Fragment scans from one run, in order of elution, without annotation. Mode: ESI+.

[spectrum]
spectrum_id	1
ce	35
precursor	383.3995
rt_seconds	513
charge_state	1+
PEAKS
60.0385 Th, 124
128.9538 Th, 999
138.0539 Th, 138
163.1725 Th, 149
193.1334 Th, 352
217.9083 Th, 458
217.9220 Th, 475
229.8507 Th, 147
258.7716 Th, 155
301.9787 Th, 202
308.8925 Th, 150
312.1005 Th, 139

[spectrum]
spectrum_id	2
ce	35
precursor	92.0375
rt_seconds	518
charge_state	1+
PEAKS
52.0191 Th, 999
61.9496 Th, 83
65.0268 Th, 174
92.0375 Th, 196

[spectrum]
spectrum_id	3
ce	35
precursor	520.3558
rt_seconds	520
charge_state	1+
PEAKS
61.0853 Th, 305
79.8706 Th, 375
83.0449 Th, 301
95.9335 Th, 357
106.0630 Th, 310
128.9539 Th, 322
146.1937 Th, 302
160.0389 Th, 348
183.8837 Th, 335
247.9302 Th, 325
251.0475 Th, 999
252.9503 Th, 429
307.1103 Th, 524
363.1725 Th, 759
419.2348 Th, 703
475.2982 Th, 523
520.3558 Th, 452

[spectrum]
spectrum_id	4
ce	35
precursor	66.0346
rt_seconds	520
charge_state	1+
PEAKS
61.2446 Th, 24
61.7733 Th, 26
66.0346 Th, 999

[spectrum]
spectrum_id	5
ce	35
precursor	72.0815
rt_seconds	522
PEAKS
55.0551 Th, 228
56.0503 Th, 8
57.0581 Th, 91
72.0815 Th, 999

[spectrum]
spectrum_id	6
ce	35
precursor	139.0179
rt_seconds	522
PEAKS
56.9656 Th, 803
94.0657 Th, 133
95.0612 Th, 107
95.0691 Th, 473
111.0639 Th, 319
121.0400 Th, 999

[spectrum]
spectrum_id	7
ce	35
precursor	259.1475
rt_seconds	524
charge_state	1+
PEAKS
50.0603 Th, 437
102.9834 Th, 528
103.0242 Th, 565
104.9020 Th, 487
127.1460 Th, 486
132.1525 Th, 504
157.8115 Th, 509
160.9013 Th, 636
171.1170 Th, 585
213.1637 Th, 715
217.1589 Th, 999

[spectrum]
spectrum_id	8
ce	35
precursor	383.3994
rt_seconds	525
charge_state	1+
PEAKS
62.0260 Th, 79
62.9825 Th, 107
88.0121 Th, 90
107.9942 Th, 90
128.9537 Th, 556
193.1337 Th, 279
195.1235 Th, 108
205.8324 Th, 97
215.0818 Th, 999
313.1773 Th, 118
365.8673 Th, 131

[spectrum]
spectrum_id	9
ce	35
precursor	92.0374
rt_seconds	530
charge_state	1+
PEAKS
52.0190 Th, 999
65.0268 Th, 268
71.9188 Th, 92
72.0117 Th, 92
90.0924 Th, 82
92.0375 Th, 150

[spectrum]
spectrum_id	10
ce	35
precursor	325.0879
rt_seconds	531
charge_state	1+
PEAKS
82.0682 Th, 33
117.9325 Th, 33
128.0631 Th, 34
128.9538 Th, 119
144.9276 Th, 121
160.9016 Th, 44
174.0388 Th, 999
251.1389 Th, 39
276.8896 Th, 31
307.1665 Th, 51

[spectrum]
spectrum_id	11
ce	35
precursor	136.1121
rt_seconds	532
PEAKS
121.0889 Th, 18
136.1122 Th, 999

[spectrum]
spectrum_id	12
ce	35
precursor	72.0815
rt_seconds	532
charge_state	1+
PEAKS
55.0551 Th, 216
56.0504 Th, 8
57.0581 Th, 75
72.0815 Th, 999

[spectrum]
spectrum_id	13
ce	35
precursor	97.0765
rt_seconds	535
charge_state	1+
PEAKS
56.0503 Th, 22
56.9657 Th, 8
70.0659 Th, 33
97.0766 Th, 999

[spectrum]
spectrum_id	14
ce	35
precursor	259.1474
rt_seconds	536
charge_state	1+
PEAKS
79.0555 Th, 310
149.0556 Th, 307
171.1172 Th, 289
172.0661 Th, 330
185.1327 Th, 280
189.1639 Th, 478
199.1477 Th, 373
203.1800 Th, 305
212.8918 Th, 274
217.1587 Th, 999
230.9026 Th, 751
231.1749 Th, 503

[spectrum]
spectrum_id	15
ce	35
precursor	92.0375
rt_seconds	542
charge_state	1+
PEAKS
52.0190 Th, 999
57.9215 Th, 133
63.9465 Th, 129
65.0267 Th, 228
67.9810 Th, 113
69.0959 Th, 130
75.0503 Th, 148
75.1020 Th, 171
92.0373 Th, 280

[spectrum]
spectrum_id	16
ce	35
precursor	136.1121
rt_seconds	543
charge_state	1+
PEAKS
121.0890 Th, 20
136.1123 Th, 999

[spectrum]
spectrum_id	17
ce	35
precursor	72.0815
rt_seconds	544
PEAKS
55.0551 Th, 191
56.0503 Th, 6
57.0581 Th, 65
72.0815 Th, 999

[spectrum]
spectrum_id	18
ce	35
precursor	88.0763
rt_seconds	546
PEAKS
53.0394 Th, 34
70.0659 Th, 999
71.0499 Th, 87
71.0692 Th, 188
88.0763 Th, 875

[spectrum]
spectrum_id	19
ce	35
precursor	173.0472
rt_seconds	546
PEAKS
70.0658 Th, 931
110.0968 Th, 832
125.1077 Th, 900
126.1270 Th, 647
127.0870 Th, 913
127.1145 Th, 999
155.0708 Th, 947
156.1024 Th, 793

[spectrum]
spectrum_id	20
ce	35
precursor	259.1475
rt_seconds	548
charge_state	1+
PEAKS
51.0805 Th, 497
69.0994 Th, 422
98.0919 Th, 565
147.9069 Th, 518
194.9905 Th, 525
199.1483 Th, 693
203.8538 Th, 524
212.8923 Th, 661
217.1590 Th, 977
230.9027 Th, 999
254.0287 Th, 745

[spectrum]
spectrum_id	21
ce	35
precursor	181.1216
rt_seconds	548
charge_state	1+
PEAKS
89.0555 Th, 305
121.0890 Th, 57
122.0923 Th, 148
134.0998 Th, 31
134.1128 Th, 116
136.0638 Th, 97
163.0982 Th, 999

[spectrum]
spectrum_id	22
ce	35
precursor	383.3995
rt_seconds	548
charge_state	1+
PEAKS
66.9750 Th, 352
68.9113 Th, 294
193.1341 Th, 999
273.7730 Th, 491
313.1757 Th, 431
324.8098 Th, 336
349.7991 Th, 412

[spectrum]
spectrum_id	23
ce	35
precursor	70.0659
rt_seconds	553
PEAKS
53.0394 Th, 65
68.0503 Th, 22
70.0659 Th, 999

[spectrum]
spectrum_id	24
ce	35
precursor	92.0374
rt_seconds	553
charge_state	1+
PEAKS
52.0190 Th, 999
65.0268 Th, 183
68.9999 Th, 77
70.9064 Th, 64
92.0376 Th, 107

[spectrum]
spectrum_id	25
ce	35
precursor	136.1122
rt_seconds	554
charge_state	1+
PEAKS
121.0891 Th, 20
136.1123 Th, 999

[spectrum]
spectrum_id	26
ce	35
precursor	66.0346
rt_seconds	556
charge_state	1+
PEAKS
51.8111 Th, 23
63.5296 Th, 24
66.0346 Th, 999

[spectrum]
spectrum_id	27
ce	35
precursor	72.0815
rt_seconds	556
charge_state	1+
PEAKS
53.0394 Th, 10
55.0551 Th, 237
57.0582 Th, 81
72.0816 Th, 999

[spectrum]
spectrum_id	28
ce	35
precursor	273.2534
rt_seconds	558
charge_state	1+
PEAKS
62.9072 Th, 651
68.8960 Th, 665
112.8713 Th, 703
134.9506 Th, 786
163.1569 Th, 686
164.0740 Th, 675
187.8397 Th, 860
226.9337 Th, 999
228.1970 Th, 923
266.2242 Th, 704

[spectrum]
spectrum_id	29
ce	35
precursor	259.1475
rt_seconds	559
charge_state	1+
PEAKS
70.0661 Th, 366
175.1116 Th, 426
197.9265 Th, 326
212.8923 Th, 903
217.1595 Th, 999
230.9023 Th, 805
254.0280 Th, 325

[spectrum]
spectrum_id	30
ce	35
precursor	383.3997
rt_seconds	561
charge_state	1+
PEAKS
50.9145 Th, 179
68.9479 Th, 171
157.8347 Th, 177
193.1340 Th, 674
218.0553 Th, 266
218.0680 Th, 999
240.8021 Th, 198
271.7455 Th, 208
301.9618 Th, 201
313.1758 Th, 222
316.8663 Th, 218

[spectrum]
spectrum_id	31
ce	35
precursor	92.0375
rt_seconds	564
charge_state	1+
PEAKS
52.0190 Th, 999
65.0268 Th, 114
88.0876 Th, 78
92.0376 Th, 211

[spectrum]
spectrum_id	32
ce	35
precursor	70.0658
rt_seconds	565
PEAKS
53.0395 Th, 5
68.0503 Th, 17
70.0659 Th, 999

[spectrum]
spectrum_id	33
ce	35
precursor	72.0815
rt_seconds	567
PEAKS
55.0551 Th, 220
56.0503 Th, 7
57.0582 Th, 69
72.0815 Th, 999

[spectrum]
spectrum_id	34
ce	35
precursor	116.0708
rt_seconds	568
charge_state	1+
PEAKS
70.0659 Th, 999
116.0710 Th, 329

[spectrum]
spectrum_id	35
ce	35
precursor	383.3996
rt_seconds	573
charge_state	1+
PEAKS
92.0673 Th, 383
158.9740 Th, 389
193.1335 Th, 999
193.9227 Th, 394
263.8540 Th, 345
312.2943 Th, 401
313.1761 Th, 383
323.2812 Th, 341

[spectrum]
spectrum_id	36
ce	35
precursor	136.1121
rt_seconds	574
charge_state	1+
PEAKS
121.0889 Th, 17
136.1122 Th, 999

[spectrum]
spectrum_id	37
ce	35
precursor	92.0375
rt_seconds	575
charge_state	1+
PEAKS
52.0191 Th, 999
53.9454 Th, 58
54.9035 Th, 66
65.0269 Th, 138
92.0375 Th, 99

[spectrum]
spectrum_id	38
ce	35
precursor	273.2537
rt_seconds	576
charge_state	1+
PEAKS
68.8938 Th, 694
74.8822 Th, 880
128.1017 Th, 999
208.0610 Th, 741
268.1592 Th, 887
269.8482 Th, 743

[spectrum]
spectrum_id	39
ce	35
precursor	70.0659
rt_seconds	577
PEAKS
68.0502 Th, 18
70.0659 Th, 999

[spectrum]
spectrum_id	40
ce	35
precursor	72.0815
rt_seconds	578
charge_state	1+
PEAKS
55.0551 Th, 225
57.0581 Th, 74
72.0815 Th, 999

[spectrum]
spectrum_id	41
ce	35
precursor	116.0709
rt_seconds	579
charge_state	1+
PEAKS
70.0659 Th, 999
116.0710 Th, 347

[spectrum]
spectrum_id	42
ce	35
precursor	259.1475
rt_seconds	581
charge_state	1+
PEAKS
57.0709 Th, 157
70.0659 Th, 527
125.9455 Th, 157
156.9746 Th, 162
174.9851 Th, 177
180.0610 Th, 139
194.8817 Th, 164
194.9909 Th, 386
200.1155 Th, 318
205.9199 Th, 141
212.8921 Th, 805
213.0014 Th, 372
217.1593 Th, 402
218.1149 Th, 776
230.9026 Th, 999
231.1747 Th, 218
235.9771 Th, 866
236.0172 Th, 493
242.1130 Th, 150
253.9187 Th, 153
253.9875 Th, 498
254.0276 Th, 350

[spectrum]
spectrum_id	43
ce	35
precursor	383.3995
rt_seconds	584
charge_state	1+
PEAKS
68.9240 Th, 235
160.1269 Th, 262
193.1339 Th, 871
207.0603 Th, 249
219.8235 Th, 999
308.6717 Th, 226
313.1756 Th, 311
339.6599 Th, 229

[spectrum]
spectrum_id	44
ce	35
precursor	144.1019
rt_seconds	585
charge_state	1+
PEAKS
58.0659 Th, 17
144.1020 Th, 999

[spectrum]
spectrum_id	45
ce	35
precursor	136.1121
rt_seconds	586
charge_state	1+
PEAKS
121.0890 Th, 18
136.1122 Th, 999

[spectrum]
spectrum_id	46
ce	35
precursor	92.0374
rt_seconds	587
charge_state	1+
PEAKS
52.0190 Th, 999
65.0268 Th, 230
66.0220 Th, 85
78.9467 Th, 73
86.8874 Th, 75
92.0376 Th, 123

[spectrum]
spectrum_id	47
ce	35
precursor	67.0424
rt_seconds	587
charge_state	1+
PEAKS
50.3549 Th, 962
56.1617 Th, 999

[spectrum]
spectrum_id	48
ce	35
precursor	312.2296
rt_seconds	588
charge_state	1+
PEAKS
61.0392 Th, 265
62.0869 Th, 235
63.9979 Th, 247
75.0002 Th, 309
89.1030 Th, 250
91.0550 Th, 297
98.9848 Th, 999
126.0531 Th, 645
226.9345 Th, 329
247.9567 Th, 412
253.1523 Th, 285

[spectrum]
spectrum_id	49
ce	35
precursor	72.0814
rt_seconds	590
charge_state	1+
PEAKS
55.0550 Th, 178
56.0503 Th, 10
57.0581 Th, 69
72.0815 Th, 999

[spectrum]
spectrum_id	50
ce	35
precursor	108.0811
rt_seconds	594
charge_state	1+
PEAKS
53.0615 Th, 13
58.8955 Th, 12
61.0698 Th, 18
61.0762 Th, 12
68.8797 Th, 11
87.9401 Th, 13
108.0812 Th, 999

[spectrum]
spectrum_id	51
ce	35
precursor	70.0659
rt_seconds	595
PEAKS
53.0394 Th, 31
68.0503 Th, 18
70.0659 Th, 999

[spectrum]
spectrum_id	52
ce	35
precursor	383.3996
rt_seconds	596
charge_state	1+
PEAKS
116.9848 Th, 270
120.8601 Th, 282
193.1337 Th, 502
194.9039 Th, 269
219.0253 Th, 999
235.1748 Th, 340
313.1750 Th, 270

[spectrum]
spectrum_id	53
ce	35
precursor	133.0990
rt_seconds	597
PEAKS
58.0660 Th, 999
59.0693 Th, 791
59.0738 Th, 531
60.0771 Th, 496
60.0816 Th, 705
61.0850 Th, 718
73.0292 Th, 746
74.0325 Th, 683

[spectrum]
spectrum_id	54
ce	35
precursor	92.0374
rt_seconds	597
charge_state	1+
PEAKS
52.0190 Th, 999
56.9377 Th, 79
61.0479 Th, 70
65.0268 Th, 155
66.0221 Th, 99
79.0961 Th, 77
92.0378 Th, 90

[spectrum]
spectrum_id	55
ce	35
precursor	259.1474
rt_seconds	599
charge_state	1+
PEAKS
57.0706 Th, 136
60.9719 Th, 127
70.9013 Th, 130
74.9933 Th, 126
86.9730 Th, 125
101.9040 Th, 119
172.1826 Th, 152
184.1075 Th, 128
189.1630 Th, 137
194.9901 Th, 171
199.1478 Th, 173
200.1157 Th, 472
212.8606 Th, 143
213.0011 Th, 224
216.7725 Th, 999
217.1589 Th, 223
236.0168 Th, 203
244.1050 Th, 265

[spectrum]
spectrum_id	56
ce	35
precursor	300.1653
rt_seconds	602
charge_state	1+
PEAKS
68.8784 Th, 605
68.8966 Th, 716
68.8987 Th, 651
74.0428 Th, 686
74.8848 Th, 748
198.9746 Th, 916
225.9825 Th, 999

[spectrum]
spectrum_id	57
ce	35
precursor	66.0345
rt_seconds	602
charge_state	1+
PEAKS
50.5990 Th, 30
53.8265 Th, 28
55.1913 Th, 26
57.4076 Th, 26
66.0346 Th, 999

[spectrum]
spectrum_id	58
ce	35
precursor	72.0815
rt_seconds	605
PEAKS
55.0551 Th, 170
57.0581 Th, 52
72.0815 Th, 999

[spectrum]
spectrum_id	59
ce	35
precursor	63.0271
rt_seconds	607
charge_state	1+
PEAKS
59.9673 Th, 14
61.0115 Th, 274
63.0271 Th, 999

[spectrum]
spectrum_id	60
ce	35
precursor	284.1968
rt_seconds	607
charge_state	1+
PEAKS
55.0373 Th, 738
59.4514 Th, 940
61.7346 Th, 732
64.0007 Th, 848
69.3970 Th, 787
75.4878 Th, 999
78.3618 Th, 782
143.4007 Th, 863
279.5754 Th, 887

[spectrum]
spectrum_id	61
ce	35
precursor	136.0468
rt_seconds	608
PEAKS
63.0271 Th, 787
64.0265 Th, 183
64.0305 Th, 567
73.0292 Th, 883
74.0325 Th, 999
91.0395 Th, 30

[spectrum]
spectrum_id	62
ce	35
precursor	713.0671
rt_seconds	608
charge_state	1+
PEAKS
71.0379 Th, 214
73.0348 Th, 71
88.0642 Th, 482
90.0613 Th, 135
105.0908 Th, 40
124.0406 Th, 38
177.0437 Th, 823
179.0407 Th, 999
181.0379 Th, 251
220.2594 Th, 91
230.0482 Th, 45
232.0449 Th, 82
234.0412 Th, 47
283.0499 Th, 320
285.0470 Th, 896
287.0443 Th, 466
289.0418 Th, 71
336.0534 Th, 237
338.0505 Th, 867
340.0473 Th, 706
340.0695 Th, 56
342.0448 Th, 134

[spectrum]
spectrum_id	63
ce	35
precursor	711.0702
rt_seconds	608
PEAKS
71.0378 Th, 182
88.0642 Th, 441
90.0613 Th, 96
105.0906 Th, 31
177.0437 Th, 999
179.0407 Th, 597
181.0381 Th, 72
226.9170 Th, 39
230.0468 Th, 42
232.0447 Th, 51
283.0501 Th, 522
285.0470 Th, 739
287.0440 Th, 184
336.0533 Th, 472
338.0505 Th, 903
340.0479 Th, 289
391.0530 Th, 34

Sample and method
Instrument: Q Exactive
Preparation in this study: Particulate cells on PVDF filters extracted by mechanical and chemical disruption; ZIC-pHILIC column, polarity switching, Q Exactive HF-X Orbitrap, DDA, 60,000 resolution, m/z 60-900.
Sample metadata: material: marine particulate matter on filter; treatment: 13C7,15N-labelled homarine; setting: Puget Sound seawater, 8 m depth, summer; time: 12 hours; method: HILIC positive mode DDA; latitude and longitude as deposited: 48.15 N, 123.01 W; dose: 90 nM
Title: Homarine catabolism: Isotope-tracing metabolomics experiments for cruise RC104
